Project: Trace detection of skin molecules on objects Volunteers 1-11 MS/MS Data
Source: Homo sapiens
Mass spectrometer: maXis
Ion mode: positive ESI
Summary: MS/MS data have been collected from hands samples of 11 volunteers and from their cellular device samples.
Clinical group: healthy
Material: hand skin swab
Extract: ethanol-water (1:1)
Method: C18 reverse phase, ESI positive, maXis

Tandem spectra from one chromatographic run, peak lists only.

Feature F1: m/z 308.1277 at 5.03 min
111.0838 247
123.0378 145
131.0828 223
143.1031 204
169.0948 262
193.1030 199
195.1036 233
213.9654 189
227.1853 252
233.1140 155
245.0761 262
245.1945 228
252.1033 247
257.7907 223
261.1868 179
273.1031 44
278.2148 242
285.1141 242
289.2191 194
290.1568 257
293.1696 170
293.2246 179
296.7253 209
298.1728 170
306.1832 175
306.2180 247
308.1259 999

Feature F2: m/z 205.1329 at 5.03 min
117.0651 345
178.1201 858
180.9813 354
181.9485 221
190.1269 248
205.1310 999

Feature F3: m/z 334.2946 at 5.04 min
80.1046 586
83.0831 599
85.1058 266
171.1051 746
194.9092 679
196.8912 799
253.1781 479
257.8227 613
269.1733 639
270.2838 399
271.2002 666
271.2820 533
276.9026 453
293.1832 519
299.1799 453
305.1053 759
306.1693 879
311.1555 666
313.1373 999
315.1455 639
315.1925 599
317.2154 506
317.2579 373
321.3378 213
322.1976 213
332.1986 386
332.3208 666
334.2926 426

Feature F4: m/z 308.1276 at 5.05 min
99.0466 317
111.9744 422
152.0759 244
164.1173 390
171.1234 390
189.2012 268
194.1354 406
224.8890 252
229.0448 317
229.1953 317
231.7830 195
236.1974 422
238.0625 414
243.1280 284
245.2289 203
247.2043 382
253.1276 292
265.2105 349
269.8787 130
280.1557 503
290.1502 268
291.2523 292
293.1800 455
303.9914 447
306.1834 390
306.2182 81
306.2809 366
308.1248 999

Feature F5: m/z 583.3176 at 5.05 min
102.0661 431
171.1364 522
182.0130 500
183.1094 534
191.1101 465
230.2444 454
251.1790 567
289.1652 465
297.1539 465
357.2382 681
372.1988 431
395.2249 795
405.1875 488
405.2636 534
422.8428 488
434.2431 397
444.2721 500
486.0982 624
515.3841 465
521.2795 602
548.2754 693
551.3673 488
554.7724 511
564.7527 534
571.2941 545
579.8636 465
580.8171 431
581.3247 999

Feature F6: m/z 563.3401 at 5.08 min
107.0833 300
111.0839 243
153.0906 214
164.9797 209
172.0927 233
173.1039 219
201.1082 224
205.0876 266
279.1580 224
310.2583 238
319.9385 205
364.9861 252
401.2419 233
419.2249 266
429.2512 257
451.8458 243
453.2462 276
464.2749 209
469.1990 342
480.2664 257
488.3285 214
500.1604 219
514.0441 252
514.1974 205
514.6531 209
537.2894 238
561.3506 342
563.3379 999

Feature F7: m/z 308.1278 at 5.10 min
93.0651 182
95.0848 163
113.0546 182
123.1149 190
147.1306 110
152.1103 140
156.1050 103
201.9495 148
201.9778 91
203.1412 182
215.0258 140
222.9337 167
229.1909 163
231.0569 129
232.2647 171
246.1454 137
247.1668 148
258.8554 129
262.1360 175
267.0989 194
269.2518 205
274.2121 179
285.7292 106
291.1946 201
293.2107 114
303.1389 106
306.1277 224
308.1254 999

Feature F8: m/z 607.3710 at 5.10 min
109.0246 320
168.1084 286
208.1350 313
252.0813 293
255.8403 333
270.1761 313
291.0419 313
323.1397 566
323.2661 326
325.1354 393
327.2476 300
339.1842 400
351.1856 360
355.8788 320
364.2189 306
389.2300 306
409.0440 293
420.2621 360
422.1479 293
437.2448 353
494.2753 353
504.7656 380
539.8278 360
545.2974 380
555.1098 446
588.2270 326
605.3828 453
607.3700 999

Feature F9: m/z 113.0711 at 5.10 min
82.1143 144
86.0577 999
113.0728 576

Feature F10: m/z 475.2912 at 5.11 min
133.1082 273
135.0773 323
184.1147 248
187.0081 273
205.0790 335
206.1199 279
210.1542 292
263.1191 242
267.0437 248
267.2062 354
274.1265 304
280.9286 248
321.1099 261
322.7728 298
334.1010 379
335.0542 348
344.0365 254
356.0026 329
371.6580 292
386.1090 273
386.2262 248
399.2007 310
400.3221 310
441.8064 298
459.2148 248
472.9458 316
473.2923 385
475.2856 999

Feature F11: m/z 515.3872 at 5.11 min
99.0783 341
123.0445 393
175.1324 384
189.0573 393
227.0655 512
229.2295 914
230.2474 999
231.2568 658
232.1223 376
265.1749 393
276.1289 367
293.2243 487
299.0872 427
306.2043 452
340.2583 350
354.1999 376
361.6537 470
369.0630 316
389.2379 316
391.1944 316
399.1888 341
429.9354 350
455.3105 384
455.7308 401
497.3101 410
498.3916 324
505.3064 324
512.3589 359

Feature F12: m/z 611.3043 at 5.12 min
147.0993 130
161.0969 158
213.1026 186
233.1053 173
250.1087 158
277.0355 148
308.1233 130
325.0998 124
326.2915 124
329.2194 244
365.1953 121
385.4686 161
407.3607 148
425.2022 148
434.2808 124
435.0687 127
436.2269 124
437.1911 130
437.2267 263
438.2272 121
445.3043 161
493.2592 158
497.3447 124
533.2313 161
594.7235 164
607.9844 148
609.3044 161
611.3091 999

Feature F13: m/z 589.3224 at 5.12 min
79.9072 433
83.0669 486
157.0907 416
171.1062 831
188.1578 451
213.1135 637
227.0897 495
227.1262 690
245.1512 539
247.1670 460
289.1079 513
294.1516 398
303.1911 407
308.1244 637
341.0956 407
370.7157 398
397.2281 919
399.2328 460
401.2303 460
402.2202 539
409.2495 398
415.2334 495
480.2187 407
529.2798 495
553.2997 433
571.3079 999
587.3356 637
589.3285 769

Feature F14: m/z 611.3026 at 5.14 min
119.0904 117
122.0626 124
123.0402 109
125.0627 122
211.1012 112
221.1499 172
245.0673 114
261.1552 145
276.0566 127
279.1217 124
289.1318 122
353.2390 119
367.0450 132
380.2270 124
390.6955 112
423.2003 170
437.2082 114
450.2539 145
464.9914 160
495.2846 112
511.2797 114
587.7697 132
591.3577 137
594.3165 112
608.3588 137
609.2894 183
609.3399 119
611.3005 999

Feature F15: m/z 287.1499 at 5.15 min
90.0791 155
113.0590 162
114.0636 155
135.0433 331
136.0478 144
145.0801 137
163.1457 137
171.0420 250
172.0407 190
173.0605 183
186.8018 137
201.0537 999
202.0601 134
219.1138 88
222.2219 123
229.0752 102
231.0995 120
244.2958 84
251.8512 88
262.2942 106
263.0840 144
268.2618 310
269.2783 183
271.2957 144
274.0149 106
285.1180 91
285.2773 144
287.1501 127

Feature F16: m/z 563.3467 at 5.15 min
113.0949 380
184.0771 325
192.1207 395
209.1695 434
227.0928 418
227.1228 356
241.1476 333
243.0880 341
247.1285 356
257.0924 341
259.1342 465
264.1334 380
292.0781 418
329.0963 349
377.2428 465
379.0683 356
457.0826 449
476.6735 387
477.2598 395
490.1371 349
508.7779 364
529.3441 395
530.7728 341
534.7620 341
538.7939 457
543.2952 380
561.3431 775
563.3419 999

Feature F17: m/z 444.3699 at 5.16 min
111.1217 125
127.1127 128
129.0983 128
135.0774 174
146.1096 171
177.1095 122
187.1552 128
206.1572 142
257.0412 128
262.1587 140
263.1483 157
263.2296 148
283.1934 142
307.2577 356
331.1957 122
331.2246 159
340.3207 122
341.3219 171
355.1590 125
361.1473 145
385.1689 148
396.2262 205
415.1003 151
428.3319 137
440.2362 128
442.2104 128
442.3529 159
444.3682 999

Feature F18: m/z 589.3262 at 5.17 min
107.0813 322
129.0891 346
156.9985 330
162.1209 425
171.1009 440
197.1902 330
213.1037 535
227.1269 889
228.1344 378
231.1447 322
246.1487 378
289.1045 378
323.2270 433
325.1536 417
343.7527 362
351.0703 322
353.2252 393
361.9869 370
384.2098 346
397.2166 354
401.2114 739
421.2211 496
553.2935 999
571.3110 409
572.3376 385
573.3023 346
575.4664 480
587.3051 574

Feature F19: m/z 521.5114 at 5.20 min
87.0507 675
137.1285 577
167.0708 746
181.1501 633
217.1485 718
219.0665 858
219.0989 591
241.0856 999
248.0463 548
248.2218 675
259.0763 661
281.1754 534
297.2328 548
302.8206 900
310.1357 563
393.1520 689
405.1036 563
423.1743 703
438.1895 548
439.2560 563
451.9854 746
479.1905 732
482.8065 760
489.7711 788
499.0091 605
500.2094 563
503.3503 577
507.5041 591

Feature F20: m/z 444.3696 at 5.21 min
97.1026 323
157.0881 392
161.0312 323
183.1391 323
215.1746 415
236.9040 438
241.0979 338
245.2383 330
292.1117 353
307.2651 569
322.0372 392
323.2603 315
325.2834 315
327.1469 384
339.3088 307
342.1761 492
347.0533 453
368.1924 307
379.1917 346
388.1870 346
388.3359 500
402.2026 338
415.2061 899
417.2057 323
427.2755 369
433.2533 361
442.3562 630
444.3652 999

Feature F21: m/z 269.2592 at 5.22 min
97.1026 679
110.1071 461
114.1144 422
137.1308 615
172.0378 512
187.1496 333
209.1060 410
210.9883 628
224.9099 487
230.1237 384
245.0919 563
250.2541 487
253.8687 77
258.1328 679
269.2593 999

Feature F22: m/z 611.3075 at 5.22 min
110.0570 222
133.0784 305
219.0605 305
250.9522 228
256.1172 233
259.1083 255
334.1992 216
337.2019 250
342.2166 244
349.2391 239
355.2075 233
391.1983 233
421.1474 255
425.1909 228
455.2003 283
488.1746 305
490.1276 272
503.0155 350
508.7907 228
512.3004 228
542.2891 239
566.8012 316
594.4030 328
606.3766 261
608.6708 261
609.6673 266
609.7164 233
611.3046 999

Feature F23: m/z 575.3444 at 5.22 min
97.0969 335
99.0823 370
136.0847 370
169.0975 356
189.1138 322
190.1161 342
194.1271 431
201.1759 322
222.8803 342
225.1098 376
227.1273 999
286.2774 329
304.0746 383
324.1285 335
369.2328 335
387.2401 979
389.2967 356
397.2322 335
415.2331 540
438.2394 335
511.3106 363
539.3260 513
556.9764 335
557.3199 445
558.3181 363
559.3378 493
573.2687 349
573.3201 349

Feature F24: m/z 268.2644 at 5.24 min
80.9489 189
85.1003 122
88.9313 130
98.0732 137
110.9812 196
124.1190 181
131.1080 229
135.1144 166
139.9422 166
154.1358 189
169.0432 192
178.0583 259
209.1549 192
212.7774 133
217.1221 144
225.1456 166
231.0449 166
236.0939 233
238.2560 170
239.9813 155
244.0313 133
245.0942 196
246.0956 170
250.2518 200
251.1949 163
251.2642 189
252.2393 159
268.2635 999

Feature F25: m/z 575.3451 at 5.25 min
98.1008 250
109.0287 230
143.1016 240
165.8622 211
171.1025 490
189.1056 220
227.1318 999
259.0795 220
277.1431 211
277.1858 211
299.1217 274
387.2357 255
387.2596 274
399.0975 211
416.2412 260
442.3167 220
499.2001 220
510.3487 220
523.3434 245
531.3268 240
536.3678 240
539.3263 230
541.3330 343
557.3181 338
557.3521 230
559.2650 230
572.3691 289
573.3212 255

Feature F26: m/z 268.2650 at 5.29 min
93.1246 133
95.0829 103
98.9775 124
123.0380 101
123.1284 112
124.0261 84
134.0324 119
135.0035 110
135.0821 96
136.0872 119
160.0485 150
169.0542 138
177.0090 131
220.0244 126
223.1478 117
227.0802 150
233.0446 80
236.0860 292
236.1579 150
238.2500 110
245.0672 98
245.0947 222
246.0957 253
251.1698 115
254.0963 377
257.1115 138
259.1373 117
268.2648 999

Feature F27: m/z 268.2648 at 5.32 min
75.1031 120
83.0850 112
98.9813 78
99.1318 112
111.0377 125
135.0851 127
156.0429 125
156.9909 81
170.1673 94
174.9930 49
185.1605 140
201.0320 75
211.2107 104
229.1050 99
236.0934 107
237.0877 156
245.0901 180
248.1496 117
249.8192 125
251.0466 81
251.1916 120
254.0207 68
254.0940 125
254.1475 127
258.1774 135
268.2661 999

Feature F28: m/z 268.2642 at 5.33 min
95.9069 39
96.0667 43
110.1029 88
135.0786 94
135.1051 118
153.8914 39
159.0761 92
164.0485 107
169.0535 53
189.7817 103
198.0008 109
211.2078 77
236.0904 96
242.7436 98
245.0950 77
251.1980 88
254.0984 113
266.1669 62
268.2658 999

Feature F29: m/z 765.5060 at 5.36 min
177.1095 213
193.1254 265
235.1381 255
271.0794 229
275.1584 260
278.2477 245
290.2484 812
291.2390 224
292.2545 213
333.0769 281
349.2356 302
349.8752 229
351.3007 999
353.2314 234
394.2216 234
415.1287 213
434.1483 281
437.1847 557
438.1978 239
499.2671 229
523.3209 213
555.2649 255
574.1552 255
627.0963 224
699.4032 250
708.4000 213
720.3124 213
745.3853 260

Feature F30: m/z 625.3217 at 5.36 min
158.0969 154
199.1669 170
208.0950 154
211.0895 205
267.1382 142
293.2007 129
300.2202 139
305.1405 167
319.7857 183
324.2649 139
341.1287 129
347.2908 129
393.1207 139
423.2155 129
437.1920 321
437.2189 261
438.2023 129
451.2460 129
483.8080 186
486.8751 154
536.9717 186
560.9832 139
587.3403 139
588.3047 154
608.3916 129
622.8898 139
623.4135 176
625.3192 999

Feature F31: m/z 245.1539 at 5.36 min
101.0600 136
109.0683 296
123.1152 313
135.0531 296
149.9863 225
151.0135 136
155.0112 230
185.1797 148
202.1476 35
214.1462 313
227.1928 384
227.2126 632
228.2120 260
241.0055 124
243.2833 278
245.1500 999

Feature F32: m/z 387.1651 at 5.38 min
85.0974 267
88.0763 372
136.9240 465
138.0338 238
154.9339 859
169.1934 238
172.9468 494
173.0988 366
198.9594 285
210.8874 290
215.9633 238
228.0559 279
238.7415 267
241.1446 244
257.1371 267
275.1585 261
305.1140 232
307.1138 302
323.1184 929
325.2292 244
341.1315 999
359.1478 412
364.1459 256
365.1233 285
366.1882 250
373.2053 232
382.1511 436
382.1731 256

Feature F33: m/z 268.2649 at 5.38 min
109.0995 118
136.0826 83
156.0481 107
160.0461 162
191.8342 85
208.1611 99
227.2877 88
236.9043 110
245.0953 140
245.9149 66
246.1427 129
251.8386 91
254.1099 102
266.2097 61
268.2643 999

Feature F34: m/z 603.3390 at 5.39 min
107.0875 311
125.0960 477
142.9416 255
153.0933 411
171.1008 328
183.1151 272
189.1085 266
227.1252 999
228.1306 411
310.2341 255
311.1264 305
312.1299 355
316.3205 255
355.1817 272
366.2681 339
368.2386 255
397.2272 838
398.2289 677
399.2251 289
415.2332 733
416.2368 355
453.2383 255
477.1556 261
514.3965 278
567.3159 494
585.3293 572
586.3340 261
600.2719 266

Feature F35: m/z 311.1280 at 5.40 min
95.0867 66
99.0803 45
107.0936 59
127.1132 52
137.0609 44
142.9369 194
143.1032 60
155.1449 44
158.1869 59
160.9561 64
185.1904 61
188.1222 58
189.1274 45
195.0899 47
197.1342 46
229.7769 45
245.1075 49
250.9459 46
266.9073 42
268.2647 446
290.1164 43
293.2107 51
295.2372 44
302.1633 42
305.3488 50
309.1263 73
309.1707 47
311.1273 999

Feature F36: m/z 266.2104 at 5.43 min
118.9080 71
128.0742 178
135.1120 159
139.0332 234
149.0936 210
151.1747 127
223.9356 155
231.1719 111
266.2119 999

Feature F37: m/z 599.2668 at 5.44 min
99.0427 164
142.9400 207
171.1026 198
215.1834 194
267.7723 172
270.2024 190
276.1224 194
277.1413 202
277.3134 185
311.1270 999
312.1234 215
315.1434 164
317.1803 190
325.3148 164
337.1618 202
337.2810 409
346.0796 258
348.7747 349
369.1815 194
399.2167 164
409.2775 164
444.6873 172
467.2280 164
481.2956 224
511.2702 168
545.3317 168
596.3228 254
599.2587 616

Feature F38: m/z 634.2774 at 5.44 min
177.1147 303
189.1247 199
199.1219 308
206.1485 224
212.1396 273
256.8817 224
273.8073 278
274.8805 368
276.8698 204
293.9366 224
311.1384 283
311.1733 219
343.1401 224
345.1405 204
366.2956 308
367.2008 249
406.2333 224
425.0707 219
444.0836 214
461.0750 273
497.2335 229
520.8303 204
593.2524 527
611.2644 999
612.2697 278
631.2713 447
631.3774 219
632.4014 204

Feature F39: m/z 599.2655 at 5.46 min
110.0738 151
111.0756 166
142.0939 166
164.9262 163
178.8741 186
183.0585 170
188.0733 209
193.1172 217
206.7831 225
221.1439 174
262.1105 170
293.1054 163
311.1239 999
325.1681 190
337.1000 228
337.1255 201
337.2765 399
338.2695 256
339.1590 201
369.2621 159
395.7910 155
401.2422 194
557.3431 170
559.2369 159
597.1950 163
597.3157 155
597.3519 267
599.2639 728

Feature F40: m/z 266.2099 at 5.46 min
98.9715 278
113.0928 323
148.1167 308
161.0036 293
216.9787 218
236.0601 390
239.1934 203
245.1046 300
249.1849 353
266.2114 999

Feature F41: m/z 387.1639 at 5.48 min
97.0674 256
97.1027 292
136.9223 323
154.9303 374
156.9212 246
163.0160 302
167.1094 277
208.9594 246
229.1352 261
232.1951 225
270.1240 225
282.2776 256
290.8492 246
295.2201 292
305.1099 297
323.1145 446
323.1768 230
326.8664 220
327.1937 225
335.2837 225
337.3956 261
341.0440 246
341.1295 999
342.1762 302
359.1420 620
360.1395 307
377.1581 266
385.1796 251

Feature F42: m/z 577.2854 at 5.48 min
93.0613 88
98.9873 99
142.9443 84
167.0708 86
168.0388 80
171.1001 80
191.1019 95
204.9766 92
208.1236 80
251.8762 84
263.1267 233
290.1300 112
290.2621 120
311.1268 762
312.1294 125
313.1158 97
329.1284 161
336.8223 86
337.1059 999
338.1069 327
390.2314 86
455.2640 82
521.5477 84
543.6934 112
561.3304 86
565.2777 92
575.0226 101
575.3135 125

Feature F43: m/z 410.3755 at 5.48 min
109.0640 347
121.9666 446
123.9618 339
153.9704 339
165.1560 355
171.1911 454
193.1585 405
209.1693 405
252.2236 330
260.1916 479
271.1448 421
278.2483 330
280.2923 371
300.8855 339
305.1439 363
327.1182 553
328.1334 347
329.1537 339
338.3497 380
339.3529 380
343.1223 413
348.3235 958
349.3247 380
350.3365 371
367.3628 421
376.3098 694
377.3274 471
410.3742 999

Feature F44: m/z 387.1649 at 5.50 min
95.1003 264
136.9203 905
156.9312 264
163.1151 294
172.9431 517
190.9518 629
192.8767 288
197.9953 341
201.1534 306
235.1381 388
238.1824 264
265.9724 264
295.0869 294
297.1678 376
323.1159 999
341.1312 770
343.1335 476
346.1347 282
351.4319 282
353.3173 300
353.6613 347
359.0960 294
359.1405 652
364.1410 447
368.3834 294
382.1177 311
385.1953 270
385.2382 300

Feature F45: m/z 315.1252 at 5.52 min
88.0764 43
101.1120 26
105.0337 324
106.0384 47
106.0850 67
107.0875 36
113.0843 37
120.8352 35
138.0922 25
144.9292 27
149.0598 999
150.0632 109
152.0663 26
187.0682 25
191.9361 35
199.0659 32
210.1861 23
213.0475 30
247.8524 24
268.2627 27
268.9161 23
275.2938 27
279.2380 26
281.1556 27
296.1882 25
296.2943 26
298.3071 75
313.3198 60

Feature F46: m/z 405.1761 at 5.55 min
106.0342 413
129.9855 480
133.1014 394
139.0403 509
147.0896 423
156.9960 365
157.1032 413
166.0570 442
194.1216 423
199.0293 375
223.0229 423
261.1389 355
263.0547 480
268.8702 461
275.1154 634
312.1881 394
323.1099 404
334.2830 384
337.1061 999
338.1102 404
343.1887 365
356.2993 432
371.2327 442
382.1644 557
397.7042 548
402.1926 624
403.1566 461
403.2107 404

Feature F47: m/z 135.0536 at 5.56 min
88.0351 92
115.9639 111
116.0881 121
121.0866 90
135.0535 999

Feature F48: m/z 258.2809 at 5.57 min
96.0862 33
135.0542 65
143.1484 73
167.1093 75
178.9856 92
215.1279 112
222.0615 77
226.2571 69
240.2648 77
240.2864 104
241.0732 98
258.2807 999

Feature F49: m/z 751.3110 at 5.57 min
169.1207 197
180.9360 180
241.0577 221
251.1759 180
261.2191 213
281.9695 205
290.8654 213
308.1598 192
334.8831 209
338.1301 184
368.1885 188
437.1912 999
438.1949 672
451.2709 197
507.3068 188
531.3358 176
592.1358 201
593.7485 172
608.3714 209
665.2673 209
673.5004 192
679.3766 180
698.3720 188
709.5325 192
747.1504 258
747.4929 184
748.3821 172
749.3646 188

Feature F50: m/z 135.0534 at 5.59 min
107.0833 176
113.0292 335
114.9744 88
115.9639 94
135.0528 999

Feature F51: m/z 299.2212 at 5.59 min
79.0685 77
95.0984 90
99.0875 122
106.0464 74
133.0990 72
135.1189 69
151.1478 81
155.1870 91
172.9024 83
181.1554 100
200.0631 65
221.8926 88
242.1306 79
247.0824 71
252.1508 83
252.2604 124
253.2004 96
257.2491 69
263.1513 71
264.2617 71
265.1717 64
268.2704 67
270.2219 90
282.2793 179
283.2831 134
284.3036 86
297.2910 69
299.2177 999
